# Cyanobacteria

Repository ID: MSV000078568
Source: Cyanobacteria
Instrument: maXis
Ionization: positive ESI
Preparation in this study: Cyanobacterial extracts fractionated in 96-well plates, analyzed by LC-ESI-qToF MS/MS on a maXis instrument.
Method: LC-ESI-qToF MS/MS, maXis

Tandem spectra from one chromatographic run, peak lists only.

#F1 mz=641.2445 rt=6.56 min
│ m/e │ Abund │
│ 639.2522 │ 100.0 │
│ 408.1020 │ 32.4 │
│ 265.1381 │ 24.0 │
│ 607.1347 │ 21.9 │
│ 541.3135 │ 20.0 │
│ 165.0918 │ 19.6 │
│ 525.3196 │ 18.1 │
│ 263.1254 │ 14.7 │
│ 409.1068 │ 14.5 │
│ 639.3919 │ 13.5 │
│ 211.0944 │ 11.6 │
│ 219.1176 │ 11.6 │
│ 350.0386 │ 11.6 │
│ 244.1165 │ 11.4 │
│ 270.3138 │ 11.4 │
│ 533.1896 │ 11.4 │
│ 135.0706 │ 11.2 │
│ 201.1021 │ 11.2 │

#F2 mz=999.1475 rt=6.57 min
│ m/e │ Abund │
│ 593.9672 │ 100.0 │
│ 426.1935 │ 83.6 │
│ 595.9614 │ 68.2 │
│ 428.1919 │ 58.3 │
│ 557.9891 │ 33.8 │
│ 427.1941 │ 32.2 │
│ 597.9617 │ 31.4 │
│ 591.9702 │ 29.3 │
│ 555.9918 │ 21.6 │
│ 522.0138 │ 20.8 │
│ 594.9708 │ 17.0 │
│ 429.1908 │ 13.1 │
│ 524.0072 │ 11.5 │
│ 561.9854 │ 11.2 │
│ 596.9640 │ 11.1 │
│ 558.9868 │ 11.0 │
│ 430.1905 │ 10.7 │
│ 500.0341 │ 10.6 │

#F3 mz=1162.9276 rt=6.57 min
│ m/e │ Abund │
│ 593.9665 │ 100.0 │
│ 595.9634 │ 75.2 │
│ 591.9684 │ 59.7 │
│ 597.9625 │ 23.0 │
│ 594.9666 │ 15.4 │
│ 557.9874 │ 15.3 │
│ 592.9734 │ 12.7 │
│ 555.9953 │ 12.3 │
│ 559.9786 │ 9.6 │
│ 522.0109 │ 7.1 │
│ 556.9930 │ 6.0 │
│ 596.9635 │ 5.7 │
│ 558.9924 │ 4.9 │
│ 498.0351 │ 4.6 │
│ 561.9838 │ 4.6 │
│ 524.0046 │ 3.8 │
│ 500.0258 │ 2.9 │
│ 589.3691 │ 2.7 │

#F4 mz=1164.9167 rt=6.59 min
│ m/e │ Abund │
│ 593.9634 │ 100.0 │
│ 595.9617 │ 66.9 │
│ 591.9709 │ 48.8 │
│ 597.9611 │ 30.5 │
│ 594.9673 │ 25.3 │
│ 596.9584 │ 22.5 │
│ 557.9911 │ 14.3 │
│ 592.9841 │ 12.3 │
│ 559.9849 │ 11.9 │
│ 522.0179 │ 11.6 │
│ 598.9676 │ 10.4 │
│ 555.9885 │ 9.9 │
│ 556.9937 │ 6.4 │
│ 523.0115 │ 6.1 │
│ 599.9646 │ 6.1 │
│ 596.0443 │ 6.0 │
│ 497.0835 │ 5.1 │
│ 588.1377 │ 5.1 │

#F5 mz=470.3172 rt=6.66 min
│ m/e │ Abund │
│ 281.1765 │ 100.0 │
│ 438.3034 │ 72.6 │
│ 280.1722 │ 57.2 │
│ 109.0650 │ 51.2 │
│ 436.3217 │ 46.3 │
│ 303.1235 │ 36.8 │
│ 228.1389 │ 34.8 │
│ 408.2937 │ 34.8 │
│ 437.3207 │ 34.8 │
│ 452.7755 │ 33.8 │
│ 327.2118 │ 32.8 │
│ 427.3140 │ 32.8 │
│ 258.1469 │ 31.3 │
│ 149.1335 │ 30.3 │
│ 225.1622 │ 29.9 │
│ 155.1132 │ 29.3 │
│ 177.1584 │ 29.3 │
│ 266.2042 │ 29.3 │

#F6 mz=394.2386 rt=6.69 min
│ m/e │ Abund │
│ 334.2196 │ 100.0 │
│ 345.0887 │ 78.2 │
│ 273.1626 │ 67.9 │
│ 187.0874 │ 66.7 │
│ 133.0657 │ 65.5 │
│ 312.0416 │ 64.4 │
│ 209.9959 │ 63.2 │
│ 299.2064 │ 63.2 │
│ 135.0794 │ 62.1 │
│ 297.1581 │ 62.1 │
│ 212.1096 │ 59.8 │
│ 91.0573 │ 58.6 │
│ 193.8582 │ 58.6 │
│ 214.0824 │ 58.6 │
│ 317.1627 │ 58.6 │
│ 384.9633 │ 58.6 │
│ 392.3242 │ 58.6 │
│ 233.1196 │ 56.3 │

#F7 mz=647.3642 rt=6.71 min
│ m/e │ Abund │
│ 527.3351 │ 100.0 │
│ 528.3366 │ 42.5 │
│ 587.3571 │ 35.7 │
│ 645.1030 │ 16.6 │
│ 588.3616 │ 15.1 │
│ 644.2757 │ 14.1 │
│ 221.1122 │ 12.9 │
│ 645.2624 │ 12.9 │
│ 277.1540 │ 12.7 │
│ 529.3389 │ 11.6 │
│ 388.2858 │ 10.4 │
│ 257.1380 │ 10.2 │
│ 345.2032 │ 10.2 │
│ 409.1770 │ 10.2 │
│ 496.7328 │ 10.2 │
│ 133.0978 │ 9.8 │
│ 159.9668 │ 9.6 │
│ 363.2567 │ 9.6 │

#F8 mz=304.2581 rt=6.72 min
│ m/e │ Abund │
│ 304.2626 │ 100.0 │
│ 166.1214 │ 52.3 │
│ 302.2425 │ 14.6 │
│ 234.1900 │ 8.2 │
│ 176.0816 │ 7.2 │
│ 221.1818 │ 7.0 │
│ 109.1044 │ 6.9 │
│ 223.1159 │ 6.1 │
│ 273.1362 │ 6.1 │
│ 243.2123 │ 5.6 │
│ 288.2504 │ 5.4 │
│ 203.1478 │ 5.3 │
│ 273.2217 │ 5.3 │
│ 173.0916 │ 5.2 │
│ 236.2051 │ 5.2 │
│ 119.0878 │ 5.0 │
│ 134.0708 │ 4.9 │
│ 241.1062 │ 4.9 │

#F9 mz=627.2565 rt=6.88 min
│ m/e │ Abund │
│ 625.2684 │ 100.0 │
│ 333.2067 │ 21.2 │
│ 249.1483 │ 21.1 │
│ 545.3400 │ 20.7 │
│ 385.2354 │ 16.7 │
│ 487.2952 │ 11.3 │
│ 544.3370 │ 11.0 │
│ 546.3480 │ 8.4 │
│ 177.0934 │ 7.9 │
│ 275.1524 │ 7.9 │
│ 388.1208 │ 7.9 │
│ 221.1529 │ 7.8 │
│ 543.3301 │ 7.8 │
│ 183.1580 │ 7.5 │
│ 109.0690 │ 7.4 │
│ 247.1348 │ 7.4 │
│ 445.2593 │ 7.1 │
│ 595.2455 │ 7.1 │

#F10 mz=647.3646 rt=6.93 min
│ m/e │ Abund │
│ 527.3337 │ 100.0 │
│ 528.3356 │ 46.0 │
│ 587.3585 │ 30.4 │
│ 588.3578 │ 22.2 │
│ 529.3365 │ 19.6 │
│ 287.1970 │ 11.7 │
│ 128.0625 │ 11.3 │
│ 165.0896 │ 10.6 │
│ 313.1710 │ 9.6 │
│ 645.3436 │ 9.4 │
│ 294.9012 │ 9.3 │
│ 90.0723 │ 8.9 │
│ 229.2008 │ 8.8 │
│ 318.2209 │ 8.8 │
│ 391.2249 │ 8.8 │
│ 398.0849 │ 8.8 │
│ 528.7898 │ 8.4 │
│ 645.2522 │ 8.4 │

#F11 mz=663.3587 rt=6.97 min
│ m/e │ Abund │
│ 377.1943 │ 100.0 │
│ 317.1724 │ 78.3 │
│ 378.1926 │ 23.9 │
│ 318.1775 │ 22.1 │
│ 127.1120 │ 17.1 │
│ 661.2477 │ 11.4 │
│ 379.1989 │ 8.9 │
│ 273.1839 │ 8.8 │
│ 607.3433 │ 8.5 │
│ 309.1678 │ 8.0 │
│ 495.2081 │ 8.0 │
│ 250.1172 │ 7.1 │
│ 396.1997 │ 7.1 │
│ 658.4117 │ 6.9 │
│ 580.6462 │ 6.8 │
│ 289.1500 │ 6.5 │
│ 659.2578 │ 6.5 │
│ 316.1651 │ 6.2 │

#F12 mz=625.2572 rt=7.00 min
│ m/e │ Abund │
│ 623.2534 │ 100.0 │
│ 513.3188 │ 99.4 │
│ 545.3453 │ 86.1 │
│ 165.0911 │ 66.1 │
│ 249.1431 │ 61.4 │
│ 514.3208 │ 57.4 │
│ 385.2326 │ 49.1 │
│ 543.3278 │ 46.3 │
│ 546.3486 │ 44.8 │
│ 247.1286 │ 41.7 │
│ 221.1535 │ 41.1 │
│ 527.3365 │ 38.9 │
│ 593.2396 │ 36.7 │
│ 595.2499 │ 33.3 │
│ 275.1629 │ 31.2 │
│ 301.1751 │ 27.5 │
│ 321.1672 │ 24.1 │
│ 487.3008 │ 23.5 │

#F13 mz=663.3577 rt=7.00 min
│ m/e │ Abund │
│ 317.1702 │ 100.0 │
│ 377.1926 │ 64.4 │
│ 318.1772 │ 30.6 │
│ 378.1950 │ 17.3 │
│ 109.1034 │ 16.6 │
│ 661.2494 │ 14.8 │
│ 335.1773 │ 14.0 │
│ 291.1581 │ 13.3 │
│ 513.3099 │ 12.2 │
│ 319.1820 │ 11.8 │
│ 545.3387 │ 11.6 │
│ 157.1148 │ 11.4 │
│ 165.8166 │ 11.1 │
│ 309.1859 │ 10.5 │
│ 508.3192 │ 10.5 │
│ 128.1232 │ 10.2 │
│ 287.1731 │ 10.0 │
│ 231.1513 │ 9.8 │

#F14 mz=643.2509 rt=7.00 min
│ m/e │ Abund │
│ 265.1416 │ 100.0 │
│ 527.3326 │ 80.4 │
│ 641.2533 │ 67.4 │
│ 587.3558 │ 39.7 │
│ 543.3264 │ 27.3 │
│ 528.3361 │ 24.8 │
│ 174.0984 │ 21.3 │
│ 151.0751 │ 19.2 │
│ 193.1179 │ 18.0 │
│ 623.2672 │ 17.7 │
│ 640.2483 │ 17.1 │
│ 239.1331 │ 16.9 │
│ 249.1453 │ 16.5 │
│ 165.0879 │ 16.3 │
│ 200.1630 │ 15.7 │
│ 424.0909 │ 14.8 │
│ 525.3134 │ 14.6 │
│ 541.2896 │ 14.2 │

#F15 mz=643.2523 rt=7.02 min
│ m/e │ Abund │
│ 643.2606 │ 100.0 │
│ 265.1408 │ 87.5 │
│ 641.2649 │ 78.1 │
│ 527.3284 │ 59.4 │
│ 151.0735 │ 40.1 │
│ 543.3331 │ 35.3 │
│ 587.3558 │ 26.5 │
│ 544.3288 │ 22.2 │
│ 266.1431 │ 19.1 │
│ 166.0952 │ 18.4 │
│ 485.2884 │ 18.1 │
│ 623.2622 │ 18.1 │
│ 319.1823 │ 15.0 │
│ 561.3275 │ 14.3 │
│ 210.1230 │ 14.1 │
│ 625.2555 │ 12.4 │
│ 547.3489 │ 12.0 │
│ 165.0871 │ 11.5 │

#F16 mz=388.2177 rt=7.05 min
│ m/e │ Abund │
│ 388.2226 │ 100.0 │
│ 386.3623 │ 13.8 │
│ 106.0759 │ 13.0 │
│ 386.3017 │ 11.6 │
│ 345.2400 │ 9.6 │
│ 309.1055 │ 9.3 │
│ 211.1510 │ 8.8 │
│ 109.1065 │ 8.6 │
│ 133.0656 │ 8.5 │
│ 175.0715 │ 8.5 │
│ 281.1576 │ 8.5 │
│ 62.9200 │ 8.3 │
│ 178.0918 │ 8.3 │
│ 279.1089 │ 8.1 │
│ 312.2523 │ 7.8 │
│ 348.2903 │ 7.8 │
│ 372.2839 │ 7.7 │
│ 256.2131 │ 7.3 │

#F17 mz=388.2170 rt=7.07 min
│ m/e │ Abund │
│ 311.2615 │ 100.0 │
│ 179.1107 │ 86.3 │
│ 179.0685 │ 79.0 │
│ 271.1465 │ 73.7 │
│ 385.2297 │ 72.6 │
│ 320.1073 │ 70.5 │
│ 292.2064 │ 67.4 │
│ 274.1436 │ 65.3 │
│ 161.0284 │ 60.0 │
│ 185.9050 │ 60.0 │
│ 256.1527 │ 60.0 │
│ 371.0448 │ 58.9 │
│ 271.1202 │ 57.9 │
│ 200.0900 │ 56.8 │
│ 206.9383 │ 56.8 │
│ 207.0986 │ 56.8 │
│ 329.1565 │ 56.8 │
│ 229.0743 │ 55.8 │

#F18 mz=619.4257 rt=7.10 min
│ m/e │ Abund │
│ 109.1023 │ 100.0 │
│ 357.2043 │ 100.0 │
│ 183.1430 │ 93.7 │
│ 327.1877 │ 76.8 │
│ 543.3377 │ 73.6 │
│ 247.1289 │ 69.5 │
│ 141.1044 │ 66.3 │
│ 177.0919 │ 66.3 │
│ 197.1391 │ 66.3 │
│ 453.2791 │ 66.3 │
│ 179.1399 │ 65.2 │
│ 395.2031 │ 64.2 │
│ 167.1083 │ 62.1 │
│ 225.1360 │ 61.1 │
│ 109.0628 │ 60.0 │
│ 412.3151 │ 58.9 │
│ 259.1845 │ 55.8 │
│ 432.1614 │ 55.8 │

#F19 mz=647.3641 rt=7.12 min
│ m/e │ Abund │
│ 647.3713 │ 100.0 │
│ 527.3336 │ 64.5 │
│ 528.3305 │ 30.6 │
│ 587.3613 │ 15.1 │
│ 549.2571 │ 11.6 │
│ 265.1387 │ 10.8 │
│ 609.2640 │ 10.4 │
│ 356.0627 │ 9.7 │
│ 644.2601 │ 9.3 │
│ 428.6802 │ 9.1 │
│ 505.7601 │ 8.5 │
│ 645.3815 │ 8.5 │
│ 228.1592 │ 8.3 │
│ 611.2702 │ 8.3 │
│ 244.1503 │ 8.1 │
│ 481.2473 │ 8.1 │
│ 583.0411 │ 8.1 │
│ 445.1751 │ 8.0 │

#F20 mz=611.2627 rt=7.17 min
│ m/e │ Abund │
│ 609.2727 │ 100.0 │
│ 529.3491 │ 42.9 │
│ 530.3596 │ 34.4 │
│ 608.2709 │ 20.3 │
│ 445.3023 │ 14.3 │
│ 261.1827 │ 12.0 │
│ 149.0910 │ 11.5 │
│ 527.3379 │ 10.9 │
│ 548.3539 │ 9.6 │
│ 279.1957 │ 9.2 │
│ 497.3307 │ 8.8 │
│ 566.2481 │ 8.4 │
│ 175.0822 │ 8.2 │
│ 243.0882 │ 8.1 │
│ 316.1015 │ 8.1 │
│ 361.1288 │ 7.6 │
│ 606.0199 │ 7.6 │
│ 137.0953 │ 7.4 │

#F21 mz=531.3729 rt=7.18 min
│ m/e │ Abund │
│ 149.0946 │ 100.0 │
│ 529.3596 │ 87.5 │
│ 237.0778 │ 62.5 │
│ 255.9458 │ 59.1 │
│ 406.2756 │ 59.1 │
│ 158.9616 │ 56.8 │
│ 339.4147 │ 55.7 │
│ 317.2181 │ 54.5 │
│ 510.3197 │ 53.4 │
│ 317.0931 │ 52.3 │
│ 323.2220 │ 52.3 │
│ 404.2282 │ 51.1 │
│ 175.0796 │ 50.0 │
│ 255.1600 │ 50.0 │
│ 319.0632 │ 50.0 │
│ 371.2022 │ 47.7 │
│ 418.1964 │ 47.7 │
│ 126.0636 │ 46.6 │

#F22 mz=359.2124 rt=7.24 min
│ m/e │ Abund │
│ 196.0912 │ 100.0 │
│ 275.1839 │ 75.8 │
│ 117.0732 │ 75.0 │
│ 357.1893 │ 74.2 │
│ 152.0437 │ 73.4 │
│ 232.1414 │ 70.1 │
│ 273.1375 │ 66.1 │
│ 191.0687 │ 63.7 │
│ 301.6800 │ 54.8 │
│ 195.1116 │ 52.4 │
│ 216.0936 │ 52.4 │
│ 230.1239 │ 52.4 │
│ 220.0969 │ 50.0 │
│ 341.2051 │ 50.0 │
│ 220.2179 │ 49.2 │
│ 178.0610 │ 48.4 │
│ 189.0855 │ 48.4 │
│ 348.1420 │ 47.6 │

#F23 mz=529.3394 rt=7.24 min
│ m/e │ Abund │
│ 447.2710 │ 100.0 │
│ 527.3623 │ 54.7 │
│ 448.2717 │ 45.8 │
│ 430.2546 │ 37.4 │
│ 120.8711 │ 33.5 │
│ 491.9846 │ 33.0 │
│ 205.1385 │ 30.2 │
│ 172.1241 │ 29.6 │
│ 307.0865 │ 28.5 │
│ 298.1780 │ 27.9 │
│ 501.2100 │ 27.9 │
│ 374.2338 │ 27.4 │
│ 485.5340 │ 27.4 │
│ 394.2109 │ 26.3 │
│ 463.3992 │ 26.3 │
│ 207.1274 │ 25.7 │
│ 432.0046 │ 24.6 │
│ 257.1476 │ 23.5 │

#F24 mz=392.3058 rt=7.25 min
│ m/e │ Abund │
│ 221.1752 │ 100.0 │
│ 374.3022 │ 74.4 │
│ 249.2041 │ 46.2 │
│ 164.1078 │ 45.1 │
│ 150.0877 │ 44.1 │
│ 149.0244 │ 43.1 │
│ 206.1469 │ 39.5 │
│ 250.1725 │ 38.0 │
│ 262.1785 │ 37.4 │
│ 222.1835 │ 36.4 │
│ 178.1181 │ 34.9 │
│ 290.2035 │ 33.8 │
│ 375.3152 │ 31.8 │
│ 371.2060 │ 29.7 │
│ 236.1409 │ 28.7 │
│ 239.0462 │ 28.2 │
│ 154.0905 │ 27.7 │
│ 224.0416 │ 27.2 │

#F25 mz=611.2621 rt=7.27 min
│ m/e │ Abund │
│ 529.3486 │ 100.0 │
│ 609.2706 │ 82.6 │
│ 530.3514 │ 51.7 │
│ 608.2564 │ 44.0 │
│ 591.4083 │ 26.9 │
│ 165.0896 │ 25.1 │
│ 212.2080 │ 22.9 │
│ 221.1609 │ 20.8 │
│ 370.2514 │ 17.4 │
│ 460.9684 │ 17.4 │
│ 285.1767 │ 17.1 │
│ 609.3860 │ 16.8 │
│ 177.1375 │ 16.5 │
│ 338.6924 │ 16.5 │
│ 445.2594 │ 16.5 │
│ 107.9681 │ 15.6 │
│ 149.1309 │ 15.6 │
│ 447.2902 │ 15.0 │

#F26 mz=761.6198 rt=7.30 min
│ m/e │ Abund │
│ 392.3115 │ 100.0 │
│ 393.3151 │ 41.7 │
│ 276.1959 │ 16.4 │
│ 319.2299 │ 15.5 │
│ 221.1761 │ 13.3 │
│ 250.1781 │ 11.8 │
│ 254.1560 │ 9.9 │
│ 122.0577 │ 9.8 │
│ 145.0995 │ 9.6 │
│ 209.1314 │ 9.6 │
│ 358.1805 │ 9.3 │
│ 137.0835 │ 9.1 │
│ 150.1071 │ 9.1 │
│ 263.2053 │ 9.1 │
│ 350.2356 │ 8.9 │
│ 392.9166 │ 8.9 │
│ 484.1400 │ 8.9 │
│ 323.1501 │ 8.6 │

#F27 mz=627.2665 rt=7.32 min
│ m/e │ Abund │
│ 625.2682 │ 100.0 │
│ 627.2751 │ 68.4 │
│ 545.3432 │ 34.5 │
│ 247.1335 │ 23.9 │
│ 465.1545 │ 19.2 │
│ 467.1505 │ 18.8 │
│ 357.2037 │ 15.4 │
│ 175.1111 │ 14.7 │
│ 158.9665 │ 13.8 │
│ 262.1749 │ 13.6 │
│ 193.1577 │ 13.5 │
│ 165.0922 │ 13.3 │
│ 475.3036 │ 13.3 │
│ 298.9826 │ 12.4 │
│ 609.2571 │ 12.4 │
│ 624.2504 │ 12.2 │
│ 385.2367 │ 11.7 │
│ 508.9346 │ 11.5 │

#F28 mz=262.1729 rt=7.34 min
│ m/e │ Abund │
│ 205.1299 │ 100.0 │
│ 124.1114 │ 98.1 │
│ 220.1322 │ 98.1 │
│ 236.9337 │ 98.1 │
│ 246.9419 │ 98.1 │
│ 206.1374 │ 96.3 │
│ 208.0938 │ 90.7 │
│ 218.0818 │ 90.7 │
│ 211.1570 │ 88.9 │
│ 224.0385 │ 87.0 │
│ 214.0183 │ 85.2 │
│ 229.0804 │ 83.3 │
│ 158.0394 │ 79.6 │
│ 209.1718 │ 77.8 │
│ 226.0420 │ 77.8 │
│ 137.1092 │ 76.0 │
│ 175.0374 │ 74.1 │
│ 130.0228 │ 72.2 │

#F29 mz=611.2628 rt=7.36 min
│ m/e │ Abund │
│ 609.2731 │ 100.0 │
│ 529.3519 │ 29.8 │
│ 608.2592 │ 13.3 │
│ 530.3575 │ 10.1 │
│ 445.2950 │ 5.5 │
│ 374.3021 │ 5.1 │
│ 531.3621 │ 4.4 │
│ 521.2187 │ 3.8 │
│ 527.3380 │ 3.8 │
│ 309.2529 │ 3.7 │
│ 262.1755 │ 3.6 │
│ 608.4870 │ 3.6 │
│ 441.3501 │ 3.4 │
│ 385.1314 │ 3.1 │
│ 441.2917 │ 3.1 │
│ 486.8771 │ 3.1 │
│ 320.2214 │ 3.0 │
│ 128.0942 │ 3.0 │

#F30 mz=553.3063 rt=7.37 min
│ m/e │ Abund │
│ 535.3077 │ 100.0 │
│ 523.3062 │ 85.7 │
│ 421.2417 │ 74.8 │
│ 435.2540 │ 72.3 │
│ 525.2722 │ 53.0 │
│ 437.2343 │ 43.7 │
│ 262.1765 │ 41.6 │
│ 436.2602 │ 39.9 │
│ 522.3007 │ 39.9 │
│ 422.2466 │ 39.5 │
│ 524.3101 │ 36.1 │
│ 536.3068 │ 35.7 │
│ 433.2406 │ 34.9 │
│ 434.2447 │ 32.8 │
│ 266.1473 │ 31.9 │
│ 536.5084 │ 30.7 │
│ 205.0958 │ 24.8 │
│ 438.2515 │ 24.4 │
